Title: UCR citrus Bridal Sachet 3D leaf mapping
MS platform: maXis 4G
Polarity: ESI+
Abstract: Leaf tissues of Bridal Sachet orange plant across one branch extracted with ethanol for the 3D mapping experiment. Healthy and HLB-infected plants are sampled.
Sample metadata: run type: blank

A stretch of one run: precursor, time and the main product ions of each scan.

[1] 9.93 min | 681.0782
mz:171.0166 int:4
mz:191.1442 int:3
mz:221.1485 int:5
mz:232.1340 int:4
mz:350.2760 int:9
mz:353.2864 int:100
mz:354.2882 int:13
mz:359.2852 int:29
mz:359.7879 int:14
mz:360.2811 int:6
mz:360.7799 int:4
mz:368.2877 int:26
mz:368.7832 int:6
mz:369.2654 int:4
mz:515.4210 int:32
mz:515.9250 int:14
mz:516.4258 int:8
mz:516.9308 int:5

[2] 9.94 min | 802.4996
mz:152.0361 int:4
mz:171.0628 int:6
mz:199.0906 int:5
mz:223.0720 int:4
mz:227.1507 int:5
mz:253.1437 int:4
mz:279.2186 int:4
mz:311.2331 int:4
mz:363.1777 int:4
mz:475.2903 int:4
mz:475.3866 int:4
mz:507.2781 int:5
mz:729.3914 int:9
mz:731.4940 int:6
mz:781.5356 int:4
mz:798.5610 int:7
mz:799.5379 int:8
mz:802.5001 int:100

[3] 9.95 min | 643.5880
mz:121.0099 int:9
mz:137.0064 int:22
mz:138.0043 int:14
mz:139.0195 int:6
mz:147.0796 int:5
mz:153.0030 int:41
mz:153.9993 int:10
mz:155.0188 int:9
mz:171.0140 int:51
mz:173.0108 int:8
mz:233.1904 int:9
mz:312.1696 int:7
mz:391.3057 int:20
mz:392.3149 int:5
mz:393.3172 int:5
mz:640.3843 int:5
mz:641.3673 int:20
mz:643.5893 int:100

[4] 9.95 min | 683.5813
mz:171.0127 int:2
mz:203.1418 int:2
mz:350.2819 int:3
mz:353.2860 int:100
mz:354.2853 int:19
mz:355.2906 int:9
mz:359.2798 int:5
mz:359.7829 int:5
mz:360.2763 int:2
mz:368.2888 int:7
mz:368.7877 int:3
mz:515.4223 int:18
mz:515.9329 int:8
mz:516.4308 int:7
mz:663.4376 int:2

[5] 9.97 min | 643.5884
mz:121.0089 int:19
mz:133.0829 int:7
mz:137.0078 int:40
mz:153.0007 int:20
mz:154.0028 int:7
mz:154.9972 int:5
mz:155.0167 int:18
mz:171.0155 int:86
mz:172.0109 int:15
mz:173.0155 int:8
mz:191.1118 int:5
mz:277.2136 int:6
mz:388.3035 int:6
mz:391.3028 int:28
mz:392.3055 int:19
mz:640.3716 int:5
mz:641.3666 int:15
mz:643.5918 int:100

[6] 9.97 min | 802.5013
mz:165.0893 int:7
mz:166.0828 int:4
mz:199.0941 int:6
mz:215.0786 int:4
mz:226.9548 int:5
mz:246.1040 int:5
mz:305.1280 int:5
mz:307.2180 int:5
mz:471.3521 int:4
mz:479.2700 int:4
mz:551.3057 int:7
mz:567.3033 int:6
mz:585.3554 int:4
mz:595.3303 int:5
mz:689.3786 int:5
mz:729.4062 int:4
mz:798.5455 int:7
mz:802.5007 int:100

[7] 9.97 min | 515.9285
mz:89.0576 int:28
mz:133.0814 int:38
mz:150.0686 int:15
mz:177.1119 int:20
mz:221.1532 int:25
mz:228.8299 int:18
mz:233.1917 int:24
mz:242.1487 int:25
mz:277.2212 int:39
mz:350.2799 int:27
mz:351.8010 int:17
mz:359.2827 int:100
mz:359.7847 int:67
mz:360.2878 int:30
mz:360.7805 int:20
mz:368.2913 int:46
mz:368.7892 int:29
mz:403.2346 int:59

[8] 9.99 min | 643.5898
mz:113.1284 int:4
mz:121.0129 int:13
mz:121.0657 int:4
mz:133.0815 int:8
mz:137.0064 int:26
mz:147.0761 int:6
mz:153.0034 int:26
mz:155.0170 int:23
mz:171.0131 int:83
mz:172.0167 int:12
mz:233.1900 int:11
mz:321.2443 int:4
mz:389.2979 int:4
mz:391.3091 int:32
mz:392.3094 int:12
mz:640.3441 int:4
mz:641.3663 int:20
mz:643.5916 int:100

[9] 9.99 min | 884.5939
mz:121.0449 int:6
mz:121.0637 int:9
mz:133.0838 int:12
mz:175.0969 int:6
mz:221.1494 int:8
mz:233.1922 int:26
mz:257.1388 int:5
mz:275.2342 int:7
mz:277.2180 int:23
mz:321.2375 int:5
mz:519.8943 int:6
mz:535.3816 int:6
mz:554.4265 int:10
mz:813.4166 int:5
mz:864.7887 int:8
mz:867.5721 int:14
mz:868.5532 int:10
mz:884.5972 int:100

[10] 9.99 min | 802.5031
mz:121.0591 int:3
mz:127.1442 int:3
mz:133.0863 int:9
mz:134.0851 int:3
mz:213.1143 int:4
mz:215.0912 int:3
mz:232.0993 int:3
mz:243.1176 int:4
mz:287.1427 int:4
mz:435.2053 int:3
mz:494.2714 int:3
mz:567.2953 int:4
mz:702.3014 int:4
mz:729.4139 int:5
mz:798.5499 int:13
mz:799.2200 int:3
mz:799.5453 int:11
mz:802.5005 int:100

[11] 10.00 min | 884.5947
mz:89.0537 int:6
mz:121.0616 int:7
mz:133.0844 int:20
mz:147.0778 int:10
mz:149.0944 int:9
mz:165.0899 int:7
mz:178.1292 int:17
mz:209.1287 int:7
mz:221.1397 int:12
mz:233.1921 int:19
mz:234.2003 int:9
mz:277.2186 int:29
mz:364.7389 int:7
mz:531.1395 int:8
mz:827.3944 int:7
mz:867.5782 int:28
mz:868.5611 int:11
mz:884.5975 int:100

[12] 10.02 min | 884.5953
mz:89.0550 int:16
mz:121.0581 int:13
mz:135.0612 int:5
mz:165.0910 int:7
mz:233.1765 int:8
mz:234.1907 int:6
mz:239.9784 int:5
mz:275.2442 int:5
mz:277.2161 int:15
mz:394.7568 int:7
mz:552.3839 int:6
mz:554.8854 int:7
mz:706.0352 int:5
mz:735.5074 int:6
mz:783.3703 int:6
mz:865.8038 int:7
mz:868.5724 int:10
mz:884.5881 int:100

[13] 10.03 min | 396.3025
mz:89.0499 int:10
mz:113.0892 int:7
mz:123.0209 int:13
mz:142.1259 int:7
mz:150.0643 int:21
mz:177.0047 int:8
mz:217.1746 int:11
mz:221.1770 int:8
mz:222.1520 int:10
mz:231.1479 int:20
mz:240.1575 int:100
mz:252.9831 int:9
mz:294.9953 int:6
mz:317.1969 int:11
mz:353.2783 int:23
mz:354.2630 int:12
mz:358.0157 int:9
mz:394.1990 int:8

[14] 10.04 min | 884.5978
mz:89.0547 int:5
mz:133.0852 int:4
mz:137.0029 int:4
mz:153.0098 int:3
mz:165.0958 int:6
mz:177.1146 int:7
mz:233.1924 int:7
mz:234.1911 int:4
mz:277.1151 int:5
mz:277.2158 int:4
mz:639.3529 int:5
mz:863.8083 int:8
mz:864.8032 int:6
mz:866.8557 int:3
mz:867.5682 int:6
mz:868.5612 int:3
mz:869.5878 int:4
mz:884.5945 int:100

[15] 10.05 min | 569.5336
mz:89.0410 int:2
mz:109.0973 int:3
mz:128.1522 int:2
mz:131.0848 int:4
mz:147.0792 int:2
mz:163.1127 int:2
mz:236.1658 int:2
mz:249.1484 int:2
mz:317.2473 int:2
mz:331.3117 int:3
mz:404.7829 int:2
mz:405.2911 int:5
mz:406.7898 int:2
mz:426.1505 int:2
mz:442.3091 int:2
mz:566.3347 int:2
mz:567.3523 int:2
mz:569.5327 int:100

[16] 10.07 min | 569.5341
mz:75.0221 int:1
mz:76.9998 int:1
mz:95.0113 int:1
mz:99.0577 int:1
mz:117.0341 int:1
mz:131.0880 int:1
mz:145.1075 int:1
mz:257.2326 int:1
mz:313.2971 int:1
mz:314.3018 int:1
mz:317.2538 int:3
mz:331.2639 int:1
mz:331.3041 int:1
mz:405.3364 int:1
mz:405.7879 int:1
mz:551.5076 int:1
mz:553.5209 int:1
mz:569.5346 int:100

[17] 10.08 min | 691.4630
mz:87.0421 int:15
mz:133.0847 int:67
mz:151.1027 int:10
mz:172.0109 int:11
mz:209.9577 int:10
mz:211.1562 int:11
mz:219.1184 int:11
mz:225.0434 int:13
mz:233.1875 int:44
mz:277.2201 int:33
mz:322.2523 int:20
mz:458.2606 int:10
mz:524.4195 int:12
mz:525.9214 int:12
mz:529.9447 int:19
mz:643.6066 int:13
mz:688.3883 int:14
mz:691.4691 int:100

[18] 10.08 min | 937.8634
mz:164.9811 int:8
mz:179.0007 int:13
mz:180.9802 int:18
mz:194.9963 int:20
mz:197.0129 int:28
mz:198.9914 int:33
mz:210.9896 int:15
mz:213.0070 int:50
mz:214.0022 int:7
mz:214.9852 int:27
mz:217.0000 int:8
mz:229.0019 int:35
mz:232.9991 int:7
mz:247.0146 int:17
mz:435.2749 int:16
mz:933.5742 int:16
mz:934.5721 int:12
mz:937.8637 int:100

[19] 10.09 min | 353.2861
mz:76.9988 int:3
mz:95.0121 int:9
mz:103.0555 int:2
mz:107.0507 int:3
mz:113.0790 int:3
mz:117.0709 int:11
mz:131.0871 int:12
mz:147.0829 int:12
mz:227.1261 int:4
mz:313.2936 int:22
mz:314.2953 int:3
mz:322.2687 int:4
mz:331.3025 int:100
mz:332.3058 int:13
mz:333.3089 int:3
mz:349.3129 int:7
mz:350.3094 int:3
mz:353.2838 int:75

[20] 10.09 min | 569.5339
mz:95.0123 int:1
mz:117.0691 int:1
mz:131.0857 int:2
mz:135.0816 int:1
mz:313.2928 int:1
mz:314.2918 int:1
mz:317.2544 int:4
mz:318.2589 int:1
mz:331.2971 int:1
mz:411.1482 int:1
mz:414.7718 int:1
mz:444.2829 int:1
mz:551.9639 int:1
mz:553.4994 int:1
mz:567.3307 int:1
mz:569.5342 int:100

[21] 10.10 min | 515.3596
mz:89.0562 int:24
mz:133.0845 int:57
mz:177.1145 int:23
mz:195.1319 int:14
mz:233.1391 int:19
mz:233.1938 int:52
mz:239.2390 int:47
mz:242.1487 int:24
mz:257.2469 int:52
mz:275.2552 int:39
mz:277.2198 int:15
mz:278.2134 int:23
mz:359.2808 int:78
mz:361.2780 int:20
mz:368.2826 int:76
mz:368.7888 int:25
mz:403.2379 int:48
mz:515.3648 int:100

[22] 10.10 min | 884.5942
mz:89.0533 int:14
mz:91.0734 int:5
mz:121.0107 int:10
mz:133.0826 int:9
mz:147.0786 int:9
mz:155.0162 int:8
mz:171.0145 int:8
mz:177.1116 int:5
mz:233.1896 int:7
mz:234.1944 int:6
mz:277.2139 int:6
mz:863.8047 int:100
mz:864.8108 int:78
mz:865.8076 int:35
mz:866.8076 int:19
mz:867.5604 int:14
mz:867.8184 int:7
mz:884.5919 int:90

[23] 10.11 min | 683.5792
mz:153.0010 int:2
mz:350.7834 int:4
mz:353.2864 int:100
mz:354.2867 int:21
mz:355.2867 int:5
mz:359.2828 int:10
mz:359.7834 int:3
mz:368.2784 int:4
mz:368.7931 int:2
mz:515.4301 int:13
mz:515.9244 int:10
mz:516.4288 int:3

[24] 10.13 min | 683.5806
mz:353.2866 int:100
mz:354.2892 int:23
mz:355.2999 int:5
mz:359.2808 int:3
mz:359.7900 int:3
mz:360.2900 int:2
mz:368.2845 int:7
mz:369.2867 int:2
mz:391.3044 int:2
mz:515.4238 int:12
mz:515.9254 int:9
mz:516.4243 int:6
mz:643.5801 int:2

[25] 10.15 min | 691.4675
mz:89.0571 int:41
mz:131.0596 int:21
mz:133.0832 int:78
mz:147.0781 int:19
mz:178.1226 int:26
mz:233.1924 int:28
mz:234.1958 int:27
mz:277.2187 int:22
mz:279.1578 int:25
mz:299.1853 int:27
mz:332.3054 int:34
mz:522.9140 int:49
mz:523.4114 int:26
mz:523.9258 int:33
mz:524.4086 int:65
mz:524.9101 int:62
mz:525.4133 int:85
mz:691.4678 int:100

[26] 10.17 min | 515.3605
mz:121.0588 int:22
mz:133.0808 int:26
mz:165.0913 int:29
mz:177.1125 int:34
mz:233.1434 int:22
mz:233.1906 int:29
mz:277.2215 int:30
mz:359.2847 int:94
mz:359.7867 int:85
mz:360.2807 int:36
mz:361.2985 int:26
mz:368.2903 int:100
mz:368.7899 int:46
mz:369.2910 int:23
mz:403.2320 int:47
mz:471.3387 int:28
mz:508.8462 int:24
mz:515.3635 int:62

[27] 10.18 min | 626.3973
mz:137.0008 int:2
mz:138.0081 int:2
mz:152.9996 int:4
mz:155.0156 int:2
mz:171.0112 int:5
mz:199.0883 int:2
mz:247.0585 int:2
mz:260.2112 int:2
mz:324.2587 int:2
mz:355.0747 int:2
mz:371.0944 int:2
mz:375.1989 int:2
mz:391.2072 int:2
mz:391.3108 int:4
mz:598.2336 int:2
mz:623.4164 int:2
mz:623.4604 int:4
mz:626.3989 int:100

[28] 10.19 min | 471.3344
mz:89.0564 int:28
mz:121.0658 int:23
mz:133.0847 int:22
mz:140.0634 int:15
mz:147.0783 int:20
mz:163.0775 int:12
mz:165.0893 int:23
mz:166.0909 int:16
mz:194.9452 int:17
mz:208.9857 int:17
mz:233.1922 int:50
mz:277.2486 int:14
mz:315.1811 int:17
mz:359.2070 int:42
mz:360.1934 int:14
mz:408.7564 int:23
mz:465.3196 int:29
mz:471.3368 int:100

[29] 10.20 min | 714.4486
mz:127.0361 int:2
mz:142.0553 int:2
mz:199.0941 int:2
mz:212.8075 int:2
mz:232.0927 int:2
mz:233.1966 int:2
mz:277.2131 int:2
mz:287.1493 int:2
mz:332.2935 int:2
mz:381.3171 int:5
mz:525.4111 int:4
mz:525.9083 int:3
mz:526.4005 int:4
mz:641.3522 int:5
mz:642.3524 int:2
mz:711.4125 int:2
mz:711.4941 int:4
mz:714.4489 int:100

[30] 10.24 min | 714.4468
mz:89.0521 int:4
mz:183.0438 int:3
mz:259.1227 int:3
mz:331.1732 int:4
mz:331.2991 int:3
mz:381.3116 int:11
mz:463.2533 int:3
mz:463.2787 int:2
mz:507.2846 int:4
mz:508.2896 int:3
mz:525.4092 int:7
mz:525.9105 int:9
mz:526.4108 int:3
mz:526.8961 int:3
mz:711.4203 int:3
mz:711.4842 int:4
mz:711.5215 int:3
mz:714.4462 int:100

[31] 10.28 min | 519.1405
mz:121.0631 int:19
mz:133.0842 int:17
mz:167.0558 int:75
mz:177.1106 int:15
mz:188.1082 int:13
mz:223.0729 int:13
mz:232.1441 int:11
mz:239.0961 int:28
mz:299.0613 int:100
mz:300.0627 int:27
mz:301.0594 int:25
mz:344.9785 int:22
mz:359.0315 int:16
mz:360.0209 int:12
mz:415.0390 int:37
mz:503.1099 int:28
mz:504.1134 int:14
mz:511.8342 int:11

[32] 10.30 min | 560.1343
mz:223.0646 int:21
mz:224.0646 int:13
mz:225.0591 int:23
mz:226.0444 int:11
mz:227.0417 int:14
mz:286.0098 int:9
mz:299.0804 int:9
mz:300.0698 int:9
mz:301.0631 int:13
mz:302.0624 int:9
mz:356.0734 int:8
mz:357.0697 int:20
mz:358.0684 int:14
mz:372.1057 int:14
mz:373.1043 int:34
mz:374.0999 int:26
mz:375.0991 int:18
mz:560.1339 int:100

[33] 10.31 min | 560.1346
mz:223.0630 int:24
mz:224.0647 int:19
mz:225.0581 int:38
mz:226.0506 int:18
mz:227.0426 int:16
mz:287.0042 int:15
mz:288.0080 int:14
mz:300.0757 int:14
mz:301.0619 int:25
mz:302.0609 int:15
mz:357.0689 int:24
mz:358.0649 int:17
mz:359.0655 int:14
mz:372.1046 int:15
mz:373.0999 int:45
mz:374.1013 int:47
mz:375.0952 int:24
mz:560.1340 int:100

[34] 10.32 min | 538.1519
mz:223.0646 int:80
mz:224.0644 int:8
mz:225.0435 int:54
mz:226.0400 int:10
mz:266.9982 int:10
mz:283.0349 int:12
mz:285.0119 int:48
mz:286.0108 int:17
mz:297.0862 int:14
mz:299.0645 int:56
mz:300.0659 int:15
mz:355.0720 int:100
mz:356.0711 int:27
mz:357.0657 int:18
mz:368.2849 int:9
mz:371.1052 int:98
mz:372.1075 int:43
mz:373.0980 int:21

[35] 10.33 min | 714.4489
mz:243.1234 int:4
mz:318.2114 int:3
mz:331.3005 int:4
mz:338.8766 int:2
mz:372.8982 int:2
mz:381.3194 int:2
mz:381.8502 int:2
mz:382.3244 int:3
mz:479.2515 int:3
mz:524.9174 int:4
mz:525.4118 int:9
mz:525.9194 int:3
mz:527.4146 int:3
mz:641.3630 int:3
mz:710.4515 int:2
mz:710.4962 int:3
mz:711.4980 int:12
mz:714.4517 int:100

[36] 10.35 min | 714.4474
mz:134.0902 int:2
mz:167.1029 int:3
mz:199.0955 int:2
mz:260.1225 int:3
mz:262.1049 int:4
mz:271.1526 int:2
mz:331.3060 int:3
mz:381.3051 int:3
mz:392.1989 int:3
mz:435.2202 int:3
mz:463.2486 int:5
mz:507.2721 int:2
mz:524.4207 int:3
mz:524.9144 int:5
mz:525.4077 int:6
mz:525.9117 int:6
mz:711.4976 int:5
mz:714.4504 int:100

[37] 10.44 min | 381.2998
mz:120.0792 int:5
mz:133.0861 int:4
mz:170.9992 int:4
mz:208.1360 int:7
mz:255.1224 int:3
mz:271.1628 int:14
mz:286.2980 int:5
mz:287.2486 int:4
mz:300.1870 int:4
mz:321.2956 int:4
mz:338.2698 int:5
mz:359.9861 int:6
mz:361.3208 int:4
mz:368.8032 int:5
mz:379.1349 int:5
mz:379.2489 int:3
mz:379.2724 int:5
mz:381.2978 int:100

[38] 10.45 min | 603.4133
mz:89.0567 int:62
mz:121.0300 int:17
mz:128.0630 int:17
mz:133.0836 int:83
mz:135.0977 int:16
mz:177.1113 int:32
mz:219.1229 int:14
mz:233.1907 int:29
mz:237.1354 int:18
mz:253.1207 int:15
mz:256.1605 int:14
mz:277.2156 int:27
mz:278.2198 int:14
mz:304.2394 int:15
mz:319.2206 int:16
mz:329.1660 int:16
mz:491.2921 int:14
mz:603.4148 int:100

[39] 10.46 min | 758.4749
mz:229.1154 int:3
mz:243.1212 int:3
mz:271.1516 int:3
mz:273.1309 int:4
mz:277.2063 int:3
mz:317.1603 int:3
mz:419.2306 int:6
mz:420.2295 int:4
mz:423.8261 int:3
mz:429.2832 int:3
mz:479.2464 int:5
mz:507.2766 int:4
mz:524.2692 int:3
mz:646.3994 int:3
mz:754.5157 int:7
mz:755.4686 int:5
mz:755.5381 int:5
mz:758.4750 int:100

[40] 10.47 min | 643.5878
mz:89.0603 int:3
mz:113.1338 int:4
mz:121.0118 int:15
mz:137.0060 int:23
mz:139.0034 int:5
mz:139.0197 int:6
mz:153.0016 int:15
mz:154.0011 int:5
mz:155.0178 int:18
mz:157.0292 int:4
mz:171.0129 int:51
mz:173.0101 int:4
mz:277.2124 int:4
mz:391.3057 int:21
mz:392.2999 int:7
mz:641.3710 int:17
mz:641.4502 int:4
mz:643.5917 int:100

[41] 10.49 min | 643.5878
mz:118.9953 int:3
mz:121.0093 int:13
mz:137.0067 int:19
mz:139.0244 int:4
mz:153.0020 int:12
mz:154.0052 int:10
mz:155.0166 int:17
mz:156.0111 int:3
mz:171.0126 int:63
mz:172.0139 int:10
mz:221.1047 int:4
mz:233.1899 int:4
mz:391.3105 int:19
mz:392.3076 int:7
mz:393.3136 int:5
mz:595.0908 int:3
mz:641.3658 int:22
mz:643.5875 int:100

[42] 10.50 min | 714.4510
mz:89.0563 int:4
mz:133.0823 int:2
mz:171.0551 int:4
mz:209.0872 int:3
mz:215.0922 int:3
mz:243.1230 int:3
mz:271.1526 int:2
mz:353.2884 int:4
mz:375.2018 int:5
mz:380.2663 int:2
mz:381.3141 int:6
mz:382.3153 int:3
mz:463.2492 int:3
mz:479.2450 int:6
mz:525.4060 int:6
mz:526.4264 int:3
mz:711.5148 int:4
mz:714.4501 int:100

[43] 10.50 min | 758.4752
mz:133.0928 int:3
mz:172.0746 int:3
mz:215.0895 int:5
mz:216.0987 int:3
mz:232.0889 int:3
mz:287.1487 int:4
mz:300.9477 int:3
mz:331.1721 int:3
mz:419.2311 int:4
mz:429.2820 int:4
mz:507.2805 int:3
mz:523.2834 int:3
mz:685.3674 int:4
mz:712.4532 int:3
mz:739.4903 int:3
mz:754.5220 int:5
mz:755.4724 int:3
mz:758.4760 int:100

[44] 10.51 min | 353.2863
mz:77.0008 int:5
mz:79.0167 int:4
mz:85.0964 int:3
mz:95.0115 int:4
mz:107.0494 int:3
mz:117.0708 int:10
mz:121.0611 int:3
mz:131.0860 int:8
mz:147.0826 int:8
mz:149.0956 int:4
mz:227.1281 int:6
mz:313.2920 int:21
mz:314.2970 int:5
mz:331.3041 int:100
mz:332.3065 int:12
mz:349.3144 int:13
mz:350.3130 int:3
mz:353.2870 int:40

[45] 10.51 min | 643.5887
mz:121.0097 int:11
mz:121.0625 int:4
mz:137.0063 int:40
mz:153.0035 int:22
mz:153.9943 int:4
mz:155.0171 int:28
mz:171.0139 int:35
mz:172.0182 int:7
mz:173.0165 int:6
mz:177.1041 int:3
mz:233.1933 int:4
mz:273.1855 int:5
mz:391.3085 int:18
mz:392.3134 int:8
mz:408.3330 int:4
mz:640.3722 int:4
mz:641.3677 int:23
mz:643.5887 int:100

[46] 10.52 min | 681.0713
mz:212.1430 int:2
mz:221.1439 int:2
mz:350.2707 int:2
mz:353.2857 int:100
mz:354.2892 int:20
mz:355.2848 int:2
mz:359.2800 int:5
mz:359.7859 int:3
mz:368.2849 int:4
mz:369.2877 int:4
mz:515.4260 int:11
mz:515.9260 int:11
mz:516.4220 int:6
mz:678.4404 int:3

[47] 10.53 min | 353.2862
mz:75.0196 int:5
mz:76.9998 int:9
mz:95.0134 int:7
mz:113.0709 int:3
mz:117.0743 int:10
mz:121.0652 int:8
mz:131.0867 int:13
mz:145.1002 int:3
mz:147.0845 int:10
mz:153.1078 int:4
mz:227.1315 int:14
mz:295.2843 int:4
mz:313.2926 int:30
mz:314.2945 int:7
mz:331.3029 int:100
mz:332.3060 int:18
mz:349.3170 int:9
mz:353.2867 int:67

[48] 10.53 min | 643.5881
mz:121.0118 int:11
mz:133.0828 int:13
mz:137.0053 int:17
mz:139.0230 int:4
mz:153.0021 int:16
mz:154.0041 int:4
mz:155.0195 int:23
mz:157.0000 int:4
mz:171.0127 int:65
mz:172.0132 int:7
mz:177.1112 int:4
mz:233.1911 int:7
mz:303.2368 int:4
mz:391.3068 int:30
mz:392.3114 int:8
mz:393.3157 int:6
mz:641.3620 int:15
mz:643.5875 int:100

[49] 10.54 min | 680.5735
mz:350.7739 int:3
mz:353.2869 int:100
mz:354.2898 int:14
mz:355.2841 int:3
mz:359.2833 int:10
mz:359.7832 int:3
mz:360.2806 int:2
mz:368.2884 int:7
mz:368.7877 int:4
mz:515.4251 int:12
mz:515.9330 int:3
mz:516.4268 int:5

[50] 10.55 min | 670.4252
mz:137.0090 int:2
mz:153.0060 int:4
mz:167.0546 int:5
mz:171.0107 int:7
mz:171.0640 int:3
mz:199.0931 int:4
mz:233.1865 int:2
mz:243.1232 int:5
mz:259.1077 int:3
mz:287.1656 int:2
mz:331.1776 int:2
mz:391.3092 int:3
mz:392.2993 int:3
mz:419.2322 int:3
mz:419.3392 int:3
mz:644.5931 int:6
mz:667.4758 int:3
mz:670.4246 int:100

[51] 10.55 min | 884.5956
mz:89.0543 int:8
mz:131.0696 int:8
mz:133.0826 int:11
mz:161.1233 int:5
mz:177.1118 int:9
mz:233.1878 int:19
mz:234.1934 int:7
mz:235.1268 int:4
mz:279.1647 int:5
mz:353.2960 int:4
mz:391.1978 int:4
mz:410.1610 int:4
mz:554.8496 int:5
mz:725.3314 int:4
mz:867.5553 int:12
mz:868.5641 int:9
mz:882.5099 int:4
mz:884.5934 int:100

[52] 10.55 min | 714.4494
mz:127.0338 int:4
mz:171.0613 int:5
mz:287.1458 int:4
mz:315.1834 int:4
mz:331.2958 int:4
mz:353.2823 int:6
mz:355.2810 int:4
mz:375.2010 int:5
mz:381.2987 int:4
mz:382.3212 int:5
mz:391.2029 int:3
mz:524.9197 int:5
mz:525.4075 int:10
mz:525.9131 int:4
mz:641.3560 int:6
mz:710.4888 int:5
mz:711.4973 int:6
mz:714.4506 int:100

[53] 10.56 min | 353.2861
mz:75.0244 int:10
mz:77.0010 int:14
mz:79.0151 int:5
mz:95.0137 int:9
mz:113.0766 int:4
mz:117.0724 int:7
mz:121.0650 int:6
mz:131.0861 int:8
mz:147.0807 int:8
mz:227.1269 int:10
mz:295.2814 int:4
mz:313.2922 int:26
mz:314.2968 int:6
mz:331.3043 int:100
mz:332.3070 int:16
mz:333.3036 int:6
mz:349.3150 int:10
mz:353.2856 int:52

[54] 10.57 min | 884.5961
mz:89.0550 int:10
mz:90.0663 int:5
mz:119.0553 int:5
mz:133.0838 int:9
mz:147.0763 int:4
mz:149.0942 int:4
mz:177.0907 int:7
mz:184.8868 int:5
mz:220.1223 int:5
mz:232.0909 int:6
mz:233.1929 int:22
mz:277.2113 int:6
mz:570.1440 int:6
mz:656.3828 int:4
mz:867.5692 int:13
mz:868.5714 int:10
mz:869.5818 int:5
mz:884.5975 int:100

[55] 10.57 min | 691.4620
mz:89.0587 int:60
mz:133.0816 int:56
mz:175.0949 int:33
mz:265.1655 int:25
mz:277.2201 int:25
mz:331.3009 int:43
mz:522.9122 int:98
mz:523.4119 int:64
mz:523.9130 int:35
mz:524.4189 int:100
mz:524.9155 int:88
mz:525.4172 int:67
mz:525.9119 int:95
mz:526.9184 int:25
mz:527.4117 int:30
mz:527.9069 int:28
mz:579.3240 int:42
mz:691.4697 int:71

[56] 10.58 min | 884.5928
mz:89.0559 int:7
mz:119.0750 int:5
mz:121.0618 int:7
mz:122.0653 int:4
mz:147.0809 int:9
mz:177.1120 int:15
mz:209.1218 int:5
mz:233.1879 int:13
mz:277.2143 int:8
mz:278.2203 int:11
mz:278.2618 int:6
mz:303.2382 int:5
mz:323.2517 int:4
mz:683.3762 int:4
mz:707.5054 int:5
mz:867.5414 int:5
mz:868.5621 int:5
mz:884.5913 int:100

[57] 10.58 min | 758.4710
mz:89.0560 int:2
mz:127.0370 int:3
mz:199.0902 int:5
mz:216.0940 int:2
mz:218.0799 int:3
mz:234.1897 int:4
mz:243.1194 int:3
mz:256.8831 int:3
mz:277.2173 int:2
mz:287.1411 int:6
mz:331.1925 int:3
mz:429.2994 int:3
mz:507.2802 int:5
mz:685.3692 int:4
mz:737.4999 int:2
mz:754.5135 int:8
mz:755.5161 int:5
mz:758.4727 int:100

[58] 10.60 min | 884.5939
mz:89.0566 int:14
mz:117.0657 int:3
mz:121.0604 int:3
mz:133.0836 int:8
mz:147.0808 int:3
mz:150.0685 int:5
mz:177.1117 int:8
mz:221.1292 int:4
mz:233.1908 int:19
mz:234.1908 int:4
mz:243.1233 int:4
mz:271.1689 int:4
mz:277.2202 int:10
mz:535.1939 int:3
mz:566.7377 int:6
mz:863.7791 int:3
mz:867.5659 int:8
mz:884.5892 int:100

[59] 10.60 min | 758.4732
mz:133.0825 int:4
mz:155.0673 int:3
mz:171.0596 int:3
mz:208.9192 int:3
mz:234.1963 int:3
mz:246.1105 int:3
mz:248.2101 int:3
mz:265.1720 int:3
mz:273.1362 int:3
mz:287.1468 int:3
mz:331.1692 int:4
mz:419.2266 int:5
mz:429.2802 int:5
mz:479.2372 int:3
mz:754.5153 int:10
mz:755.5303 int:8
mz:756.9393 int:3
mz:758.4777 int:100

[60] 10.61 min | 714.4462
mz:155.0659 int:3
mz:171.0143 int:3
mz:199.0925 int:3
mz:200.0984 int:2
mz:235.1921 int:3
mz:303.1408 int:4
mz:353.2897 int:3
mz:381.3240 int:3
mz:385.2339 int:6
mz:386.2499 int:4
mz:419.2190 int:3
mz:463.2481 int:4
mz:525.4089 int:6
mz:525.9197 int:3
mz:526.4117 int:3
mz:652.0077 int:3
mz:711.5305 int:3
mz:714.4491 int:100
